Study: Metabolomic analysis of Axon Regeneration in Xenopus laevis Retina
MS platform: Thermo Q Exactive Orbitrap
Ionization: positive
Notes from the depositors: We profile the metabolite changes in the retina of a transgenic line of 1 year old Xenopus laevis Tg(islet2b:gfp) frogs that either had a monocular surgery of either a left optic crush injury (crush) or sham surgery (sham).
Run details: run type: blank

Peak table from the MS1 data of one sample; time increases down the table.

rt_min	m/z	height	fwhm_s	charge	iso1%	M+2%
14.81	300.3254	1.3e5	10	-	-	-
14.81	289.1404	1.1e5	6	-	-	-
14.81	146.1173	6.3e4	6	-	-	-
14.81	277.1047	5.4e4	6	-	-	-
14.81	226.9510	5.4e4	7	-	-	-
14.81	132.1018	4.8e4	6	-	-	-
14.81	116.1071	4.6e4	11	-	-	-
14.81	296.2940	3.9e4	6	-	-	-
14.81	339.1195	3.4e4	10	-	-	-
14.81	218.1076	2.9e4	9	-	-	-
14.81	318.2784	2.4e4	10	-	-	-
14.81	227.1247	1.9e4	6	-	-	-
14.82	132.0031	2.3e4	6	-	-	-
14.84	229.1042	2.1e4	5	-	-	-
14.86	298.3097	2.0e5	10	-	-	-
14.86	278.0665	1.9e5	9	-	-	-
14.86	256.2992	1.5e5	10	-	-	-
14.86	341.2654	1.0e5	6	-	-	-
14.86	229.1406	6.2e4	6	-	-	-
14.86	295.0781	4.4e4	10	-	-	-
14.86	233.0781	3.9e4	7	-	-	-
14.86	339.1289	2.9e4	10	-	-	-
14.86	312.2889	2.3e4	11	-	-	-
14.91	88.1125	2.7e5	4	-	-	-
14.91	97.0763	2.1e5	4	-	-	-
14.91	95.0607	1.7e5	5	-	-	-
14.91	105.1106	1.4e5	4	-	-	-
14.91	100.1124	1.2e5	7	-	-	-
14.91	79.9902	9.1e4	9	-	-	-
14.91	151.0350	8.7e4	9	-	-	-
14.91	123.0791	8.0e4	6	-	-	-
14.91	81.0452	7.3e4	7	-	-	-
14.91	278.5682	6.7e4	11	-	-	-
14.91	90.0917	4.6e4	8	-	-	-
14.97	86.0969	1.7e5	3	-	-	-
14.97	102.0916	1.3e5	3	-	-	-
